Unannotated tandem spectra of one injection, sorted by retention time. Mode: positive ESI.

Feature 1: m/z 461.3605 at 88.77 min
{"moz": [85.067, 141.092, 269.196, 289.100, 303.122, 307.146, 329.230, 373.288, 376.098, 401.227, 403.245, 425.225, 443.305, 444.167], "h": [142, 188, 163, 561, 511, 259, 201, 172, 156, 316, 170, 157, 1000, 277]}

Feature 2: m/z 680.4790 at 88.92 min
{"moz": [411.348, 516.143, 592.474, 595.650, 598.273, 606.534, 617.487, 618.527, 619.812, 620.516, 624.491, 644.186, 662.578, 663.573], "h": [135, 179, 153, 133, 123, 152, 173, 112, 214, 269, 466, 129, 1000, 519]}

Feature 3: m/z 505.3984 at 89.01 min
{"moz": [297.175, 351.278, 363.356, 385.445, 399.172, 403.191, 417.406, 420.067, 445.420, 446.667, 447.269, 469.256, 487.441, 488.365], "h": [107, 83, 76, 86, 87, 79, 123, 227, 340, 143, 76, 94, 1000, 190]}

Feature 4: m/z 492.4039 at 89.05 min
{"moz": [270.267, 388.288, 407.183, 408.034, 410.051, 432.262, 433.224, 434.290, 447.317, 456.437, 457.355, 474.404, 475.399, 483.949], "h": [156, 55, 83, 57, 97, 111, 58, 119, 1000, 100, 80, 429, 208, 110]}

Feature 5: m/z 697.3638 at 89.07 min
{"moz": [305.336, 311.265, 312.274, 323.299, 340.089, 441.085, 577.572, 599.490, 611.986, 615.243, 637.447, 638.747, 679.040, 680.265], "h": [62, 203, 70, 347, 76, 49, 185, 1000, 110, 63, 89, 65, 150, 446]}

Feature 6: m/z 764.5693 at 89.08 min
{"moz": [102.128, 168.211, 184.073, 185.077, 186.075, 216.765, 317.738, 393.416, 405.038, 407.969, 456.140, 521.165, 566.644, 623.497], "h": [575, 68, 1000, 246, 64, 59, 61, 60, 63, 68, 72, 73, 61, 87]}

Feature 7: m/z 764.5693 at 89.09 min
{"moz": [183.986, 491.250, 506.393, 517.172, 579.709, 623.512, 661.255, 679.429, 704.859, 706.899, 721.595, 746.582, 747.557, 748.295], "h": [24, 16, 14, 15, 37, 1000, 15, 20, 52, 32, 23, 164, 63, 17]}

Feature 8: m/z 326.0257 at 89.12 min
{"moz": [175.149, 233.265, 243.975, 247.168, 250.277, 265.143, 266.044, 267.079, 268.173, 284.186, 296.146, 307.284, 308.239, 309.259], "h": [42, 59, 55, 44, 72, 85, 1000, 284, 127, 42, 48, 167, 366, 170]}

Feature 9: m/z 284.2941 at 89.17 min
{"moz": [88.123, 102.124, 157.018, 172.185, 184.075, 224.087, 239.942, 242.178, 247.211, 248.243, 249.188, 265.280, 266.303, 267.174], "h": [127, 92, 114, 95, 86, 149, 99, 101, 106, 360, 203, 100, 1000, 999]}

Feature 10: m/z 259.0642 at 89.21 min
{"moz": [110.949, 113.110, 156.919, 185.165, 189.181, 193.170, 199.120, 201.076, 213.251, 214.909, 217.108, 223.974, 227.200, 241.192], "h": [114, 135, 388, 181, 124, 144, 421, 123, 532, 247, 373, 110, 248, 1000]}

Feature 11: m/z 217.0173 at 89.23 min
{"moz": [111.140, 129.047, 130.943, 132.844, 145.191, 155.143, 157.054, 157.951, 161.113, 173.118, 175.110, 189.144, 199.158, 200.235], "h": [65, 258, 117, 58, 85, 714, 1000, 266, 75, 714, 148, 100, 916, 89]}

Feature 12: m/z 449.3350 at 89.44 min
{"moz": [141.086, 142.112, 290.008, 291.188, 309.229, 335.143, 361.186, 364.114, 389.207, 391.308, 405.366, 431.275, 432.289, 449.333], "h": [60, 143, 99, 154, 76, 58, 111, 91, 211, 95, 57, 587, 46, 1000]}

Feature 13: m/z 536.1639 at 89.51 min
{"moz": [149.045, 167.055, 221.084, 223.063, 239.095, 281.051, 299.061, 326.965, 341.018, 344.976, 359.028, 415.036, 417.858, 476.872], "h": [724, 147, 153, 121, 61, 784, 1000, 60, 95, 289, 149, 283, 132, 60]}

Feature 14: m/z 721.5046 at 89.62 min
{"moz": [489.395, 574.450, 580.600, 606.976, 615.352, 623.605, 635.214, 636.284, 661.489, 663.510, 678.221, 703.544, 704.411, 713.255], "h": [193, 190, 470, 229, 251, 630, 206, 247, 919, 225, 256, 1000, 759, 227]}

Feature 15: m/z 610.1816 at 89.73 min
{"moz": [149.045, 167.056, 221.084, 239.094, 266.999, 281.051, 283.263, 285.009, 299.061, 344.975, 355.069, 400.983, 415.037, 418.993], "h": [170, 38, 300, 108, 44, 159, 141, 270, 183, 46, 1000, 113, 83, 34]}

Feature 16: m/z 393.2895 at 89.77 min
{"moz": [260.968, 279.054, 281.208, 289.190, 305.226, 307.075, 311.224, 319.215, 331.260, 333.021, 335.072, 349.080, 375.282, 376.262], "h": [147, 177, 123, 116, 160, 116, 188, 203, 166, 303, 144, 244, 1000, 297]}

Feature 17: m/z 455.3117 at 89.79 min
{"moz": [209.103, 267.070, 269.046, 315.134, 325.160, 367.221, 370.061, 372.946, 381.133, 393.350, 395.200, 397.091, 437.262, 438.320], "h": [169, 240, 208, 231, 210, 420, 188, 424, 201, 225, 703, 201, 1000, 462]}

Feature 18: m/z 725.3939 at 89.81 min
{"moz": [333.329, 339.960, 351.276, 364.248, 601.389, 605.612, 626.571, 627.590, 643.279, 665.382, 681.403, 706.694, 707.513, 708.369], "h": [107, 78, 364, 81, 72, 202, 84, 1000, 78, 75, 157, 186, 287, 180]}

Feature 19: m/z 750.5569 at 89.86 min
{"moz": [361.284, 364.288, 365.370, 390.176, 609.537, 651.614, 652.583, 665.463, 706.552, 707.466, 731.663, 732.578, 733.448, 750.563], "h": [175, 309, 181, 866, 551, 182, 185, 197, 198, 218, 135, 476, 368, 1000]}

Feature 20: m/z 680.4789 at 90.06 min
{"moz": [532.505, 594.445, 595.363, 598.188, 607.569, 608.515, 620.427, 622.317, 624.405, 635.780, 636.555, 662.491, 663.437, 671.016], "h": [156, 124, 274, 132, 109, 105, 289, 159, 479, 116, 141, 1000, 665, 143]}

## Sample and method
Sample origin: Mus musculus
Instrument: LTQ Orbitrap Velos
Preparation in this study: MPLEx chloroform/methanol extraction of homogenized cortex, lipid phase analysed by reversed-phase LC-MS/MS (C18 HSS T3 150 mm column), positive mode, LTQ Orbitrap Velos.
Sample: treatment: mock (PBS); extract: MPLEx chloroform/methanol, lipid phase; method: LC-MS/MS lipidomics, positive mode, C18 150 mm; material: brain cortex; strain: C57BL/6J; time: 1 days
Study: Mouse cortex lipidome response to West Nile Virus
